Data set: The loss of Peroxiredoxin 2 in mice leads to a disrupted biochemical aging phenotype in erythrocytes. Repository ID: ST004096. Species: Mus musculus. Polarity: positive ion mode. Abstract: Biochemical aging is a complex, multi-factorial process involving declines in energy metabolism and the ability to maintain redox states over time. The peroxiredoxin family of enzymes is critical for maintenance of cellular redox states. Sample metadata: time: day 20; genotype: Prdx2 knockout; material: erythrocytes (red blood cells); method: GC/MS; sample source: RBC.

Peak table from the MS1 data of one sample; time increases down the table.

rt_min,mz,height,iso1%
12.06,132.2,7.2e4,-
12.06,81.3,6.9e4,-
12.06,84.1,6.4e4,-
12.06,55.1,2.9e5,-
12.06,129.1,2.5e5,18
12.06,339.4,2.0e5,29
12.06,145.1,1.3e5,-
12.06,69.4,9.6e4,-
12.06,123.1,8.9e4,-
12.06,71.6,7.8e4,-
12.06,98.1,7.4e4,-
12.06,83.3,7.4e4,-
12.07,131.2,1.2e5,-
12.07,96.1,1.1e5,-
12.07,116.4,7.6e4,-
12.07,135.1,6.6e4,-
12.07,72.2,9.1e4,-
12.08,281.3,1.3e5,-
12.08,132.9,9.5e4,-
12.08,148.2,7.6e4,-
12.09,75.9,7.5e4,-
12.12,283.1,6.8e4,-
12.12,193.1,6.5e4,-
12.13,299.0,1.5e5,-
12.13,172.1,6.6e4,-
12.15,97.1,9.3e4,-
12.15,54.5,8.6e4,-
12.15,83.2,7.2e4,-
12.15,116.1,1.7e5,-
12.15,57.1,1.3e5,-
12.15,93.1,1.3e5,-
12.16,131.1,2.1e5,-
12.16,69.1,1.9e5,-
12.16,133.1,1.3e5,-
12.16,77.1,1.3e5,-
12.16,72.2,1.2e5,-
12.16,56.1,1.1e5,-
12.16,299.1,1.1e5,16
12.16,146.2,1.0e5,-
12.16,71.2,1.0e5,-
12.16,297.3,9.5e4,-
12.16,97.3,9.0e4,-
12.16,70.0,7.8e4,-
12.16,67.1,7.4e4,-
12.16,79.0,7.1e4,-
12.16,201.3,6.7e4,-
12.16,135.0,6.5e4,-
12.17,206.1,1.0e5,-
12.18,204.2,6.6e4,-
12.19,148.2,7.0e4,-
12.19,193.1,8.9e4,-
12.20,206.3,9.3e4,-
12.22,191.2,1.0e5,-
12.23,209.0,9.3e4,-
12.25,206.4,1.3e5,-
12.26,191.1,8.7e4,-
12.26,74.2,7.9e4,-
12.27,193.1,8.5e4,-
12.28,299.1,8.8e4,-
12.28,75.4,7.0e4,-
12.30,73.7,6.4e4,-
12.33,191.1,9.8e4,-
12.34,209.2,7.3e4,-
12.35,83.2,6.6e4,-
12.35,193.3,6.7e4,-
12.36,204.2,1.9e5,22
12.36,148.3,8.5e4,-
12.36,74.2,9.2e4,-
12.38,68.3,6.6e4,-
12.40,299.2,1.2e5,-
12.41,300.1,9.1e4,-
12.41,341.0,7.4e4,-
12.41,149.2,6.6e4,-
12.41,71.1,2.8e5,-
12.41,105.1,2.7e5,-
12.41,90.1,2.2e5,-
12.41,104.1,1.9e5,-
12.41,119.2,1.7e5,-
12.41,85.1,1.3e5,-
12.41,65.0,1.2e5,-
12.41,78.1,1.2e5,-
12.41,134.1,1.1e5,-
12.41,69.0,1.1e5,-
12.41,301.2,1.0e5,-
12.41,56.1,1.0e5,-
12.41,89.1,9.5e4,-
12.41,103.1,9.4e4,-
12.41,118.2,9.0e4,-
12.41,79.2,8.0e4,-
12.41,106.2,7.1e4,-
12.41,70.1,6.6e4,-
12.41,148.2,6.3e4,-
12.42,77.2,9.1e4,-
12.42,117.1,8.2e4,-
12.45,75.4,1.3e5,-
12.45,299.1,1.0e5,-
12.45,193.2,6.9e4,-
12.45,341.2,6.7e4,-
12.46,74.7,1.3e5,-
12.47,133.1,1.1e5,-
12.47,77.0,1.1e5,-
12.47,191.1,9.7e4,-
12.49,221.3,6.8e4,-
12.49,96.1,8.0e4,-
12.49,69.1,6.5e4,-
12.50,146.6,1.2e5,-
12.51,205.2,1.1e5,-
12.51,203.8,9.4e4,-
12.51,95.1,7.8e4,-
12.51,72.3,9.5e4,-
12.51,216.9,8.6e4,-
12.53,74.1,7.6e4,-
12.57,299.1,1.5e5,20
12.57,221.2,1.1e5,-
12.57,69.2,1.8e5,-
12.57,57.2,1.2e5,-
12.57,146.4,1.1e5,-
12.57,97.2,1.1e5,-
12.57,70.2,8.5e4,-
12.57,54.1,8.1e4,-
12.57,83.2,7.7e4,-
12.57,68.1,6.6e4,-
12.58,96.1,8.9e4,-
12.58,56.1,7.5e4,-
12.58,111.3,7.0e4,-
12.59,93.0,1.8e5,-
12.59,91.0,1.5e5,-
12.59,74.5,1.5e5,-
12.59,80.1,1.4e5,-
12.59,119.1,1.4e5,-
12.59,133.1,1.1e5,-
12.59,120.1,9.4e4,-
12.59,78.2,7.7e4,-
12.59,81.0,7.1e4,-
12.59,132.1,7.1e4,-
12.59,94.1,7.0e4,-
12.60,117.0,2.4e5,-
12.60,79.1,2.1e5,-
12.60,55.1,1.9e5,-
12.60,67.1,1.8e5,-
12.60,106.2,1.4e5,-
12.60,81.3,1.2e5,-
12.60,129.2,1.2e5,-
12.60,95.4,8.8e4,-
12.60,131.3,8.5e4,-
12.60,121.1,8.0e4,-
12.60,69.0,7.8e4,-
12.60,105.0,7.0e4,-
12.60,66.1,6.9e4,-
12.60,116.1,6.7e4,-
12.60,191.2,1.0e5,-
12.61,72.1,7.6e4,-
12.61,148.2,7.2e4,-
12.62,74.0,8.3e4,-
12.62,258.4,6.5e4,-
12.63,96.5,7.6e4,-
12.63,193.2,8.3e4,-
12.64,282.4,7.0e4,-
12.64,193.0,6.5e4,-
12.65,56.2,1.1e5,-
12.65,57.2,8.4e4,-
12.66,72.6,1.9e5,-
12.66,67.2,8.1e4,-
12.66,149.2,7.7e4,-
12.67,191.4,8.1e4,-
12.67,69.3,7.4e4,-
12.67,146.3,6.9e4,-
12.67,281.4,1.1e5,-
12.67,299.2,6.4e4,-
12.68,66.2,8.6e4,-
12.68,93.0,7.9e4,-
12.69,206.3,1.3e5,-
12.69,96.2,7.6e4,-
12.70,72.3,7.3e4,-
12.70,267.1,7.2e4,-
12.71,132.7,9.9e4,-
12.71,318.2,1.6e5,27
12.71,74.2,9.6e4,-
12.71,132.3,6.6e4,-
12.72,315.3,1.3e5,35
12.72,299.1,9.1e4,-
12.73,325.2,6.9e4,-
12.73,55.1,6.8e4,-
12.74,146.7,1.7e5,-
12.74,129.2,8.4e4,-
12.76,197.3,7.0e4,-
12.77,71.9,6.3e4,-
12.77,146.2,8.7e4,-
12.78,280.7,7.9e4,-
12.79,193.0,6.5e4,-
12.81,117.0,8.9e4,-
12.84,341.1,1.0e5,-
12.84,92.8,7.5e4,-
12.87,95.0,6.5e4,-
12.88,72.3,1.3e5,-
12.88,206.3,1.1e5,-
12.88,283.2,6.9e4,-
12.89,193.2,8.2e4,-
12.89,221.2,1.3e5,-
12.89,205.3,7.4e4,-
